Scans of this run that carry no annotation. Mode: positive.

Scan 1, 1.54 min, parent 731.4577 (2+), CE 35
Ion m/z  RA
133.0856  100
173.4573  87
173.4667  23
175.0970  9
177.1117  56
199.1250  12
221.1378  39
228.6177  8
229.6516  12
243.6535  10
283.1756  9
309.1907  11
353.2192  11
397.2422  10
409.8849  8
948.0219  8
1163.7031  8
1207.7582  10

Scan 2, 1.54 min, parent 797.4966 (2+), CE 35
Ion m/z  RA
133.0856  90
155.0813  14
169.1329  6
171.0765  7
173.4603  100
175.0967  8
177.1118  42
199.1249  9
221.1379  25
226.1181  7
348.8985  7
353.2166  12
398.9318  6
697.0140  7
703.8506  9
756.9095  7
1136.6965  10
1226.5740  6

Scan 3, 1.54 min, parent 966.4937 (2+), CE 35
Ion m/z  RA
155.0812  9
171.0759  8
173.4605  45
177.1116  9
226.1187  10
254.8070  7
302.9354  7
646.2606  7
788.3865  9
788.8893  13
934.4699  11
957.4709  9
966.4863  100
1003.6100  7
1170.5902  7
1404.9312  8
1512.7241  8
1918.7910  11

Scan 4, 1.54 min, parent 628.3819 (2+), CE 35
Ion m/z  RA
133.0855  100
173.4551  30
173.4647  41
177.1118  37
195.1228  10
221.1384  13
227.2003  8
239.1481  16
241.2157  24
243.1218  10
283.1750  17
327.2012  9
375.2028  8
415.2542  62
429.2324  11
611.3537  11
642.2202  8
844.4513  8

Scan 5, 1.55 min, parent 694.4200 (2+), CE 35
Ion m/z  RA
127.0861  12
133.0857  100
155.0809  17
169.1333  22
171.0759  15
173.4557  73
173.4655  62
177.1118  31
221.1384  16
226.1185  13
232.8403  12
371.2294  14
392.6684  12
546.2231  12
711.4539  13
1035.5582  13
1091.5839  13
1157.4382  13

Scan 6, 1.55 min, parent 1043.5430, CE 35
Ion m/z  RA
120.0807  42
127.0862  43
155.0810  63
171.0765  100
172.0787  44
226.1183  71
268.1628  45
278.8938  52
311.1535  52
363.2465  43
393.3169  41
441.2108  48
574.2957  46
643.8172  54
769.8279  48
822.4136  46
923.1520  48
1034.5259  53

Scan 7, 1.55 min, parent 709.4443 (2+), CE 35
Ion m/z  RA
133.0856  100
134.0887  9
139.8470  7
140.6471  7
155.1064  7
173.4587  78
175.0969  8
175.2052  7
177.1118  45
188.8693  7
199.1249  16
214.6254  6
214.6384  6
221.1382  23
222.0845  7
243.1509  9
1180.7108  10
1213.6907  8

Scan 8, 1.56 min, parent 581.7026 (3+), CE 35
Ion m/z  RA
173.4616  100
177.1118  62
199.1245  16
221.1384  34
239.1493  12
243.1520  14
283.1745  18
283.3057  9
309.1910  12
315.0410  9
353.2164  15
772.0200  11
800.3583  10
838.4543  11
1123.7218  14
1199.4723  10
1364.0856  11
1634.4167  11

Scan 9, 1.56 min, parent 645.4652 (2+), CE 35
Ion m/z  RA
117.0906  12
127.0862  14
133.0856  55
134.0891  9
173.4575  100
173.4669  18
177.1119  26
221.1380  19
313.3090  11
377.2232  9
412.4753  9
575.2272  9
608.6420  9
767.4565  9
880.7242  9
941.6168  9
1009.7375  9
1082.9707  10

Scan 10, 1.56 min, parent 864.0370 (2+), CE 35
Ion m/z  RA
171.0766  20
173.4628  100
177.1119  29
197.6324  14
221.2216  13
225.2363  17
226.1183  19
311.6244  14
314.6626  14
321.8553  13
337.6859  14
340.7475  15
406.0728  15
599.1929  14
636.4785  15
686.2983  15
1122.3811  16
1689.2076  17

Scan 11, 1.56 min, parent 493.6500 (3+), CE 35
Ion m/z  RA
133.0856  100
147.3546  13
147.3644  8
155.0986  8
173.4556  16
173.4649  14
177.1118  48
199.1247  16
208.1404  6
221.1380  35
239.1487  6
243.1507  11
283.1756  10
283.2621  5
309.1894  13
635.3930  5
811.4793  6
1461.9702  6

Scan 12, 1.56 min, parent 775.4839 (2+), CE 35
Ion m/z  RA
133.0854  40
166.4437  4
173.4589  100
177.1117  18
177.8148  5
191.1016  5
195.1133  4
199.1249  5
202.1189  5
204.5381  5
212.3611  5
221.1381  13
353.2150  5
519.8214  5
613.0494  5
644.1938  6
732.9066  5
798.2687  6

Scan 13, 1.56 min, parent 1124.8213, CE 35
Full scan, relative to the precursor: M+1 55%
Ion m/z  RA
108.0619  26
115.0120  26
127.0863  29
133.0854  100
143.0814  41
155.0813  54
165.9132  34
171.0758  74
177.1116  71
226.1185  38
255.9226  37
448.5195  40
562.0573  47

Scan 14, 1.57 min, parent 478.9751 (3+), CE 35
Ion m/z  RA
124.0802  9
131.0698  5
133.0856  100
159.1005  5
173.4545  32
173.4641  68
177.1117  47
199.1250  22
221.1380  32
260.7886  6
283.1747  9
353.2181  7
363.8193  6
500.6949  5
574.3171  7
591.3597  10
652.4055  6
737.7493  6

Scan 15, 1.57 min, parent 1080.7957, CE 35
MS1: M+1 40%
Ion m/z  RA
117.0906  44
120.0806  39
126.0929  45
127.0864  89
133.0857  99
141.9577  41
151.1203  44
155.0811  48
171.0763  100
183.1109  49
206.2159  49
218.8461  47
233.8279  54
294.7431  53
341.3412  71
410.2680  62
456.2336  59
485.7794  60

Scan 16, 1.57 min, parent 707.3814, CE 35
Ion m/z  RA
86.0604  35
127.0872  99
153.1022  39
155.0823  82
159.1630  27
161.9844  32
226.1190  34
242.1509  37
247.8484  33
283.1411  37
530.2188  35
586.2630  35
707.3809  100

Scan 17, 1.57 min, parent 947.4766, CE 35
Ion m/z  RA
98.1235  6
98.1318  6
100.8556  6
101.0707  7
115.0862  8
127.0862  13
129.1018  13
134.0996  8
144.9908  9
155.0812  16
185.1278  10
198.1940  11
201.1788  11
226.1183  13
268.1288  14
925.4358  14
947.4805  100

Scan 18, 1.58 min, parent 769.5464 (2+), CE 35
Ion m/z  RA
133.0855  64
150.1752  9
173.4586  100
177.1116  35
199.1244  11
221.1379  20
239.7257  10
262.9461  11
329.6476  10
341.3407  11
374.3703  10
615.7789  10
739.5272  10
769.5439  14
916.5682  11
1037.7793  10
1155.3269  11
1482.6868  11

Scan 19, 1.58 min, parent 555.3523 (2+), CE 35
Ion m/z  RA
133.0856  100
136.3998  8
156.6940  9
162.7813  8
170.5981  9
173.4580  93
175.0963  9
177.1117  34
185.8651  8
199.1251  15
208.8071  10
221.1378  58
267.0201  10
283.1755  9
397.8272  9
528.5989  12
712.8206  10
743.1070  12

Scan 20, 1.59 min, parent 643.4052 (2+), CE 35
Ion m/z  RA
133.0856  43
173.4601  100
177.1117  12
182.6165  6
199.1244  8
212.3913  7
215.0890  6
222.2715  7
245.0400  6
263.2968  8
275.5393  6
280.9031  7
315.0086  7
614.7335  8
952.6609  8
973.9125  8
1083.7500  8
1167.7106  8

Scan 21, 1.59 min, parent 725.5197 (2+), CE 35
Ion m/z  RA
133.0856  100
134.2677  18
146.8500  19
173.4553  87
173.4650  91
177.1118  54
187.9089  18
195.2620  21
201.5292  21
221.6392  23
251.0264  20
282.1433  25
297.4445  21
435.8775  20
917.5648  23
1204.6494  23
1207.3806  21
1375.5952  27

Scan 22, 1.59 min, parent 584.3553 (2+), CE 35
Ion m/z  RA
131.0699  16
133.0855  100
147.3367  16
147.3473  19
147.3562  47
147.3660  19
173.4568  70
173.4661  23
177.1117  52
183.1124  16
195.1223  14
241.2156  29
356.5590  15
371.2275  77
377.8545  13
567.4057  27
567.4520  24
641.4525  15

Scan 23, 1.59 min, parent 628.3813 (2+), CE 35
Ion m/z  RA
133.0856  63
171.0763  9
173.4598  100
177.1118  27
239.1479  11
241.2161  16
269.7512  10
283.1747  12
301.5562  10
371.2272  9
402.3611  9
415.2540  34
429.2334  11
611.3484  11
652.9343  10
702.7631  10
799.9413  9
898.8235  11

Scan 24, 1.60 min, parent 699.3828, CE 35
Ion m/z  RA
129.1027  100
133.0864  73
143.0817  68
155.0820  81
171.0770  72
199.0736  69
226.1195  84
284.3280  59
392.2695  71
536.2216  59

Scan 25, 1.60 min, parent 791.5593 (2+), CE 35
Ion m/z  RA
133.0857  27
135.5807  9
142.3643  9
163.7322  9
171.9745  8
173.4572  100
173.4666  33
174.8285  8
221.1375  13
242.8092  9
246.1608  8
292.8758  9
305.6601  8
334.4924  9
468.3856  10
586.1207  8
783.0410  10
1097.1698  12

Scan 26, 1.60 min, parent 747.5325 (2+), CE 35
Ion m/z  RA
133.0857  65
147.3297  20
147.3401  22
147.3498  36
147.3596  69
147.3699  33
147.3793  21
156.6968  21
165.2784  20
172.3072  20
173.4563  100
173.4658  55
177.1120  38
342.3579  21
387.9784  21
962.0717  26
1253.0703  28
1486.4893  34

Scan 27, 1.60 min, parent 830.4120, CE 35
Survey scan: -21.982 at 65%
Ion m/z  RA
89.0594  17
97.9870  13
101.1121  14
115.0859  17
127.0861  21
152.0814  15
155.0809  33
171.0765  24
200.1389  20
308.2281  18
377.2211  21
406.4491  22
474.2014  46
486.9769  21
682.9124  23
788.8860  21
809.6597  24
830.4047  100

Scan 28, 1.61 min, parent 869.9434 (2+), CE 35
Ion m/z  RA
147.3469  30
147.3559  73
147.3658  34
147.3761  30
155.0810  31
171.0761  42
173.4639  100
226.1181  29
242.1125  32
298.1389  25
542.2841  24
570.2669  30
571.2557  65
835.4282  33
840.4091  33
869.9395  74
1131.6183  28
1138.5760  31

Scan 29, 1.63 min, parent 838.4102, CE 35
Ion m/z  RA
89.0591  38
99.8541  41
103.0982  37
120.0809  49
127.0862  42
129.1015  51
155.0811  100
169.1329  74
183.7771  56
241.9345  57
285.1568  85
574.0947  71
725.5668  65
829.9031  79

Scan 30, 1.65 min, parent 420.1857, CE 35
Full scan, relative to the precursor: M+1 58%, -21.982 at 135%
Ion m/z  RA
70.0649  4
71.0853  2
86.0598  3
89.0595  2
146.0780  1
149.0231  2
151.0963  1
167.1177  2
171.1269  1
259.8793  1
264.1314  2
278.1100  2
279.0693  1
321.1231  4
361.1487  2
370.1591  1
374.1807  2
420.1870  100

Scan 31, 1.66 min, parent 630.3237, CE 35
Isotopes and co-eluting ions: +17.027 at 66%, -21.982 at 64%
Ion m/z  RA
128.0701  6
129.1022  3
147.9267  3
218.2423  3
284.1238  4
318.9885  4
322.7743  3
431.1939  4
474.2317  4
613.6103  4
630.3207  100

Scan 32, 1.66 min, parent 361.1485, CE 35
Ion m/z  RA
70.0649  14
85.0281  7
86.0598  7
88.1222  5
92.9703  4
93.9101  4
116.9199  4
120.0805  5
127.0386  6
128.0702  5
129.1021  5
145.0491  6
248.1002  12
258.1305  6
262.1151  6
276.0949  13
301.1359  10
361.1483  100

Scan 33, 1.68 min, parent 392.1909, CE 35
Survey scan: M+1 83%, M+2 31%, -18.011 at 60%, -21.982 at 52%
Ion m/z  RA
70.0649  6
72.0805  3
89.0594  2
120.0804  4
148.1325  2
162.0545  2
189.0392  2
222.1208  4
248.1003  2
262.1744  2
293.1578  2
333.1538  2
347.1689  3
374.1823  5
392.1916  100

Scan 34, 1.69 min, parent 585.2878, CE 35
Ion m/z  RA
86.0961  6
87.0438  2
89.0594  7
115.0861  2
115.9906  2
127.0863  3
129.1021  3
133.0857  5
168.9771  2
171.0764  3
201.1219  2
288.7800  2
358.9794  2
371.2252  2
431.3402  2
516.2227  3
548.1039  2
585.2849  100

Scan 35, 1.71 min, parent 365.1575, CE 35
Ion m/z  RA
70.0648  13
101.9507  5
120.0804  6
122.1535  5
163.1540  5
180.8837  5
224.8669  4
250.2411  4
315.3243  5
365.1571  100

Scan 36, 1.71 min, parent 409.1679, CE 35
Ion m/z  RA
70.0649  100
72.0807  29
86.0597  33
120.0805  47
325.6662  31
336.8116  27
338.2896  30
349.1474  62

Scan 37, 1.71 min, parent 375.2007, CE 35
Ion m/z  RA
66.0458  4
70.0650  6
71.1006  4
86.0966  4
112.9875  5
115.0862  5
129.1017  6
188.8429  4
219.1093  5
262.1160  5
276.1323  9
278.1113  7
289.9246  4
368.9501  4
375.2011  100

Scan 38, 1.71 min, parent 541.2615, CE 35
Ion m/z  RA
72.0806  7
86.0962  9
89.0594  8
127.0859  7
130.0972  8
155.0809  8
334.1364  6
334.3294  7
420.0960  7
426.1843  8
541.2593  100

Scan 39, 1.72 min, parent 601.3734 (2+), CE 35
Ion m/z  RA
113.1298  10
121.0644  25
133.0855  89
159.5415  12
160.3252  13
165.0909  15
173.4569  100
173.4661  34
177.1119  40
197.5184  14
216.8149  13
221.1376  34
253.9091  15
353.2149  15
447.5420  14
541.6600  14
591.0286  15
931.6719  16

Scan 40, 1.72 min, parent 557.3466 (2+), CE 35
Ion m/z  RA
105.0695  100
121.0645  31
131.0700  9
133.0855  74
173.4607  86
177.1118  35
221.1380  21
269.1534  16
283.1750  10
340.7650  8
343.4020  11
372.2321  15
433.4291  9
705.5885  9
784.4836  12
828.2561  9
992.5973  30
993.6028  10

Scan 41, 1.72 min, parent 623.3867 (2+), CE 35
Ion m/z  RA
114.1812  11
114.5295  10
117.0906  17
121.0646  31
122.9317  10
133.0856  100
141.3243  11
159.9222  11
173.4551  65
173.4649  71
177.1120  44
207.3556  13
221.1379  36
269.1526  26
281.0840  18
307.4504  16
398.7443  16

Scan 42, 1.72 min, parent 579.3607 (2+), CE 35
Ion m/z  RA
117.0901  15
121.0644  47
133.0855  100
147.3402  16
147.3499  25
147.3607  42
147.3695  19
147.3802  13
173.4586  89
177.1114  45
199.1253  18
221.1382  23
225.1266  15
255.1687  13
269.1525  26
338.2323  14
415.9286  15
920.5571  16

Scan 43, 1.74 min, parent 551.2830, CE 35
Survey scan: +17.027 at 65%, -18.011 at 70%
Ion m/z  RA
78.0462  8
89.0595  12
100.0862  7
105.0696  8
127.0862  10
128.0701  8
129.1020  8
136.1470  6
173.9434  7
356.7768  7
551.2820  100

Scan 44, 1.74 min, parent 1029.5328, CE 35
Ion m/z  RA
116.0022  2
173.8763  3
184.1373  3
192.8642  3
313.3634  3
394.0403  4
643.3036  4
1029.5349  100

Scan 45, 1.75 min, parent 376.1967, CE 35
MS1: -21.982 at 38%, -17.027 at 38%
Ion m/z  RA
70.0649  4
120.0515  3
121.0640  3
164.1435  3
247.9326  3
277.1263  8
317.2043  3
324.9115  3
376.1960  100

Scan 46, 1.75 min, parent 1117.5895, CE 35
Ion m/z  RA
113.8962  3
115.9291  3
125.1652  3
154.9984  4
226.2722  4
249.1483  7
265.9275  4
297.0307  5
344.3484  5
350.9353  5
388.8534  5
623.1960  6
649.3210  5
745.6452  5
1066.7618  6
1117.5892  100

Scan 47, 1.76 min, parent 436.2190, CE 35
Ion m/z  RA
70.0650  36
73.0773  17
82.0548  16
89.0596  19
110.8528  19
112.0869  20
114.1557  16
122.1177  17
144.0796  18
199.0823  21
211.1078  19
226.1186  20
376.1675  24
436.2205  100

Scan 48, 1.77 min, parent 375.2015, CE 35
Ion m/z  RA
72.0805  12
73.9723  7
129.1018  14
200.1379  7
214.2720  7
278.1095  8
329.4036  7
347.1649  7
375.2018  100

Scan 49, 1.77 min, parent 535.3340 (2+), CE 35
Ion m/z  RA
105.0695  100
121.0644  42
131.0856  9
133.0856  72
147.0802  13
165.0903  11
173.4613  62
177.1118  27
199.1249  16
221.1378  25
225.1277  16
225.2132  8
269.1530  13
270.0916  8
282.7709  8
309.1925  9
931.5464  9
948.5723  31

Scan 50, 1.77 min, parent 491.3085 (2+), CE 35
Ion m/z  RA
105.0695  100
121.0644  31
131.0852  5
133.0855  36
147.0801  6
147.3502  6
147.3603  11
147.3694  5
165.0903  5
173.4544  7
173.4636  19
177.1116  20
221.1379  11
269.1535  7
503.3070  6
843.4946  7
860.5189  28
861.5236  5

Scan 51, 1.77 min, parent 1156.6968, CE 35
Ion m/z  RA
126.9380  26
133.0857  52
141.9778  35
147.0803  37
150.0938  39
157.9562  36
177.0280  37
205.0709  35
225.1273  100
366.1436  39
373.2168  64
376.1960  37
390.9813  40
409.2850  41
544.6702  39
1156.6995  76

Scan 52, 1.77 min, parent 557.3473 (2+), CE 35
Ion m/z  RA
105.0695  89
105.0734  11
117.0908  9
121.0644  35
133.0855  100
147.0803  12
173.4601  84
177.1117  50
221.1375  25
243.1518  11
269.1530  18
313.3099  8
372.2318  14
634.3125  9
658.2560  10
679.4119  12
740.4645  11
992.5927  19

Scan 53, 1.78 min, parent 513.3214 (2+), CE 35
Ion m/z  RA
105.0695  100
121.0644  41
133.0856  58
147.0799  10
165.0904  9
173.4610  30
177.1117  26
199.1250  12
221.1379  12
225.1271  10
269.1530  10
327.2008  10
328.2043  13
496.3917  9
513.3140  7
887.5228  10
904.5459  28
905.5463  6

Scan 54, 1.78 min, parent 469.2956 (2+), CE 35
Ion m/z  RA
105.0695  100
121.0644  26
129.1018  5
133.0856  36
147.0800  7
165.0907  10
173.4603  24
177.1118  15
221.1381  6
225.1267  5
269.1540  6
283.1747  18
284.1780  12
376.1950  5
452.3659  6
799.4664  8
816.4928  24
817.4991  5

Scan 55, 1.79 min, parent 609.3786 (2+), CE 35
Ion m/z  RA
121.0645  29
133.0856  59
147.0802  21
149.0962  13
173.4620  94
177.1117  41
199.1249  12
225.1270  51
227.2000  31
251.1427  18
317.0760  12
496.8035  14
609.3784  14
702.5380  12
751.5853  12
1079.6273  18
1096.6577  100
1097.6635  41

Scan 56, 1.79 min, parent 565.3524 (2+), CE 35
Ion m/z  RA
106.0729  10
121.0645  20
131.0851  12
133.0856  44
147.0802  27
173.4530  15
173.4623  73
177.1118  19
221.1378  14
225.1270  37
251.1427  10
548.2863  12
635.3816  9
679.4128  9
904.5521  10
991.5837  18
1008.6080  100
1009.6078  9

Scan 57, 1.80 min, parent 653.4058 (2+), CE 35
Ion m/z  RA
121.0644  21
131.0852  17
133.0856  100
147.0800  32
173.4539  38
173.4635  95
177.1118  44
221.1376  36
225.1270  62
226.1304  19
227.2000  92
317.7053  15
373.2161  29
653.4063  18
784.4824  16
910.1267  13
1184.7170  38
1185.7146  48

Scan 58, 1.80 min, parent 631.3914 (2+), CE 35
Ion m/z  RA
121.0646  23
133.0856  91
147.0801  23
173.4538  31
173.4633  100
177.1117  27
221.1381  27
225.1271  35
227.2001  53
249.1270  10
251.1425  12
309.1905  11
330.5592  10
373.2165  34
907.4911  11
1036.6254  15
1140.6849  74
1141.6855  29

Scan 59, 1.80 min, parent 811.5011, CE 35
Ion m/z  RA
133.0858  26
199.1435  75
227.1386  56
241.1184  29
255.1335  29
312.1919  25
326.2068  100
327.2105  29
392.2681  22
411.2608  76
412.2643  25
414.2640  32
453.2713  68
637.3910  32
696.3675  24
722.4413  68
734.6733  26
807.4938  25

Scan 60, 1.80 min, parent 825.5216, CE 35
Ion m/z  RA
89.0595  28
110.0148  24
125.0508  22
160.0470  30
160.1251  27
199.1434  42
227.1387  68
255.1330  56
326.2069  100
363.6772  40
368.2166  45
411.2585  93
453.2722  37
467.2871  42
627.0908  35
651.4010  56
772.2443  38

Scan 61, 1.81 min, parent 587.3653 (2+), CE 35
Ion m/z  RA
121.0645  14
131.0851  6
133.0855  42
147.0800  16
147.3383  7
147.3572  16
147.3681  7
173.4584  28
177.1117  18
225.1268  34
227.1998  9
251.1422  10
269.1532  13
373.2161  9
948.5683  12
1035.6066  16
1052.6326  100
1053.6344  22

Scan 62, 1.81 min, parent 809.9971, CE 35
Ion m/z  RA
89.0595  46
106.8915  37
123.1448  55
164.2001  51
179.0439  63
199.1442  100
237.2015  58
260.0602  60
382.8171  73
411.2597  88
470.9593  78
483.2282  77
807.7770  76

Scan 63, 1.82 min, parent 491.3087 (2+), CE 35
Ion m/z  RA
105.0696  100
106.0729  5
121.0645  31
133.0856  47
147.0801  7
165.0905  9
173.4570  18
173.4661  6
177.1119  15
191.1065  5
199.1249  7
221.1381  10
269.1532  9
362.2224  8
547.3314  6
843.4880  5
860.5195  22
861.5208  5

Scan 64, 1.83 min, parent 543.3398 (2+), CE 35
Ion m/z  RA
105.0696  100
106.0729  3
121.0644  5
131.0851  2
133.0856  14
147.0802  8
149.0957  2
173.4588  10
177.1118  6
221.1380  3
225.1271  9
251.1421  2
269.1533  3
373.2168  3
860.5193  5
947.5558  8
964.5816  33
965.5838  7

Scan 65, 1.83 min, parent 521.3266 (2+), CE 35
Ion m/z  RA
105.0695  100
106.0730  3
121.0644  5
131.0853  3
133.0856  16
147.0802  7
147.3617  3
173.4625  7
177.1116  4
225.1270  10
251.1425  3
269.1529  4
373.2170  3
504.3110  3
816.4933  4
903.5294  8
920.5554  31
921.5566  5

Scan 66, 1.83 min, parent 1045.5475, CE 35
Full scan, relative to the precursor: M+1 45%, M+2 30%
Ion m/z  RA
120.9025  2
123.8387  2
127.9143  2
350.3513  3
462.7914  3
478.1740  3
531.8339  3
585.3018  3
661.5079  2
717.4002  3
727.2053  3
750.1696  3
762.8784  3
833.3240  3
864.4193  3
864.8061  3
1045.5458  100

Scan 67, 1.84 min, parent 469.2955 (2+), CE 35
Ion m/z  RA
105.0696  100
121.0645  25
133.0856  46
147.0801  6
147.3599  11
165.0907  11
173.4588  24
177.1119  18
221.1381  10
225.1268  5
269.1531  10
283.1747  20
284.1783  16
452.3670  12
503.3073  5
799.4673  13
816.4940  24
817.5012  6

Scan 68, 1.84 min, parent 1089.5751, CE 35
Ion m/z  RA
127.0140  3
128.1070  2
131.9420  2
139.8930  3
151.0220  2
173.1930  3
252.7215  3
305.8222  4
343.6569  3
392.8567  3
452.3734  3
860.2994  4
1089.5708  100

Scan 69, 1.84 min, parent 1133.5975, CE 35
Ion m/z  RA
108.0021  2
125.9587  2
139.9806  3
224.2789  3
249.2970  3
305.3040  3
406.1161  3
847.1667  4
1133.5979  100

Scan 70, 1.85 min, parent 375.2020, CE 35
Ion m/z  RA
76.9437  74
81.0699  74
88.1118  81
93.9505  65
131.9209  68
219.2480  70
357.2060  100

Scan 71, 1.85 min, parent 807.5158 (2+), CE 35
Ion m/z  RA
145.1071  4
149.9604  4
163.9510  5
171.9651  4
173.4562  43
173.4660  20
177.1118  13
194.1659  5
194.8342  5
227.2001  100
227.3985  5
265.8165  5
316.7595  6
327.2351  5
346.7819  6
519.6913  7
1189.7812  6

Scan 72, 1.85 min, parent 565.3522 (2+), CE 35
Ion m/z  RA
106.0729  13
121.0644  18
133.0856  52
147.0801  20
159.0918  8
173.4574  60
173.4664  14
177.1118  14
199.1249  10
221.1380  13
225.1271  24
269.1524  8
573.1022  8
616.8036  8
904.5456  20
991.5840  23
1008.6083  100
1009.6122  24

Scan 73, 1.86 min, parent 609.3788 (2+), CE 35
Ion m/z  RA
121.0646  9
133.0855  41
147.0802  16
173.4598  100
177.1119  17
225.1272  25
227.2001  28
283.1733  7
371.4012  7
373.2167  12
514.3423  7
595.1497  7
611.5534  7
761.7159  8
838.1355  7
954.5864  8
1096.6602  61
1097.6626  19

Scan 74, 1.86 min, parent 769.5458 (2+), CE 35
Ion m/z  RA
133.0856  47
144.7204  6
173.4618  100
177.1119  25
185.8452  7
199.2769  7
202.7285  7
221.1384  8
226.2505  8
274.7797  7
429.9765  8
497.3148  8
512.1201  9
764.7829  9
948.5728  11
1475.2681  8

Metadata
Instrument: Obitrap ID-X Tribrid
Method: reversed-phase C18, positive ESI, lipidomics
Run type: pooled QC
Run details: material: Bone
Study: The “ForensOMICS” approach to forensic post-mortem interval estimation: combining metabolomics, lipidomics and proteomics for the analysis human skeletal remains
